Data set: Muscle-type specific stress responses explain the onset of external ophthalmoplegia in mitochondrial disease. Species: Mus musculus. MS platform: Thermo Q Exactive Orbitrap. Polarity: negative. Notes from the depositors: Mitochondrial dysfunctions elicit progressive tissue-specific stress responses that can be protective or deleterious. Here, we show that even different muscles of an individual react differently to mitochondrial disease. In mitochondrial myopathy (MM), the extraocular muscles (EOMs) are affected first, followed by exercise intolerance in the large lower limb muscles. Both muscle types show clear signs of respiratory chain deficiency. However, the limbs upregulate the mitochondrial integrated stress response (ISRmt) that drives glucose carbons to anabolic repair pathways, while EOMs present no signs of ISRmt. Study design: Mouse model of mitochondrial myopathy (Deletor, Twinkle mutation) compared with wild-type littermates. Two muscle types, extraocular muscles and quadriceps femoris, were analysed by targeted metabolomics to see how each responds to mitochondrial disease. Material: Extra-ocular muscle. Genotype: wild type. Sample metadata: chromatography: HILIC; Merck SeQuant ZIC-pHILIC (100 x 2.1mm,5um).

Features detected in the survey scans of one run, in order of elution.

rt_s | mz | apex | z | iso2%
13 | 61.005 | 5.0e6 | - | -
18 | 89.025 | 3.4e6 | - | -
18 | 61.006 | 2.6e6 | - | -
18 | 60.997 | 1.1e6 | - | -
20 | 60.010 | 3.0e5 | - | -
25 | 87.045 | 1.5e5 | - | -
27 | 75.009 | 1.9e5 | - | -
32 | 213.078 | 2.7e5 | - | -
32 | 72.009 | 1.9e5 | - | -
36 | 129.092 | 1.7e5 | - | -
37 | 60.981 | 8.3e5 | - | -
38 | 60.997 | 1.6e6 | - | -
39 | 100.986 | 1.4e5 | - | -
42 | 86.025 | 2.1e5 | - | -
43 | 87.045 | 1.5e5 | - | -
44 | 171.139 | 1.9e5 | - | -
45 | 60.998 | 1.3e6 | - | -
50 | 90.028 | 2.2e5 | - | -
53 | 61.005 | 2.9e6 | - | -
62 | 80.965 | 4.9e5 | - | -
64 | 86.025 | 3.9e5 | - | -
64 | 72.993 | 1.6e5 | - | -
66 | 121.041 | 2.5e5 | - | -
67 | 156.012 | 3.9e5 | - | -
67 | 87.045 | 2.4e5 | - | -
68 | 89.025 | 3.6e6 | - | -
68 | 115.040 | 2.9e5 | - | -
68 | 102.056 | 2.6e5 | - | -
70 | 59.014 | 1.8e6 | - | -
74 | 75.009 | 1.9e5 | - | -
76 | 59.997 | 2.3e5 | - | -
76 | 199.170 | 2.2e5 | - | -
79 | 60.010 | 3.9e5 | - | -
80 | 165.041 | 1.5e5 | - | -
81 | 213.078 | 2.9e5 | - | -
82 | 60.980 | 2.2e6 | - | -
82 | 60.988 | 1.8e6 | - | -
86 | 96.970 | 1.8e5 | - | -
87 | 116.929 | 2.6e5 | - | -
87 | 116.072 | 2.6e5 | - | -
88 | 115.040 | 2.7e5 | - | -
88 | 62.013 | 2.4e5 | - | -
96 | 404.188 | 2.4e5 | - | -
98 | 166.054 | 1.1e6 | - | -
99 | 269.248 | 1.5e5 | - | -
100 | 154.087 | 2.0e5 | - | -
102 | 156.013 | 2.6e5 | - | -
103 | 169.098 | 3.3e5 | - | -
103 | 116.929 | 2.1e5 | - | -
106 | 59.997 | 2.0e5 | - | -
109 | 62.013 | 2.7e5 | - | -
110 | 121.041 | 1.7e5 | - | -
111 | 115.040 | 2.4e5 | - | -
115 | 199.170 | 2.3e5 | - | -
118 | 102.056 | 2.6e5 | - | -
118 | 60.968 | 2.2e5 | - | -
121 | 465.304 | 1.1e6 | 1 | -
121 | 87.009 | 2.6e5 | - | -
123 | 311.295 | 4.4e6 | - | -
124 | 283.248 | 2.4e6 | - | -
124 | 339.327 | 8.4e5 | - | -
125 | 297.280 | 3.6e6 | 1 | -
126 | 255.128 | 3.7e6 | - | -
126 | 473.283 | 1.4e6 | - | -
126 | 329.249 | 1.4e6 | - | -
126 | 271.255 | 1.3e6 | - | -
126 | 513.275 | 1.1e6 | - | -
126 | 312.299 | 9.1e5 | - | -
126 | 331.265 | 7.2e5 | - | -
126 | 295.264 | 6.1e5 | - | -
128 | 255.215 | 3.9e6 | - | -
128 | 328.236 | 1.9e6 | - | -
128 | 297.153 | 1.2e6 | - | -
128 | 340.204 | 1.1e6 | - | -
128 | 567.537 | 1.1e6 | - | -
128 | 77.272 | 8.7e5 | - | -
128 | 77.271 | 7.1e5 | - | -
129 | 298.247 | 5.1e6 | - | -
129 | 311.169 | 5.1e6 | - | -
129 | 277.217 | 4.6e6 | - | -
129 | 255.255 | 2.5e6 | - | -
129 | 641.575 | 1.9e6 | - | -
129 | 351.187 | 1.3e6 | - | -
129 | 305.249 | 1.2e6 | - | -
129 | 337.206 | 8.0e5 | - | -
130 | 319.228 | 2.6e6 | - | -
130 | 325.275 | 1.3e6 | - | -
130 | 535.473 | 9.6e5 | - | -
130 | 285.244 | 8.5e5 | - | -
130 | 70.818 | 5.9e5 | - | -
131 | 339.200 | 3.3e6 | - | -
131 | 63.809 | 2.7e6 | - | -
131 | 256.222 | 2.2e6 | - | -
131 | 239.129 | 1.8e6 | - | -
131 | 525.488 | 1.7e6 | - | -
131 | 60.988 | 1.4e6 | - | -
131 | 283.137 | 1.3e6 | - | -
131 | 256.127 | 1.2e6 | - | -
131 | 243.196 | 9.2e5 | - | -
131 | 58.005 | 4.9e5 | - | -
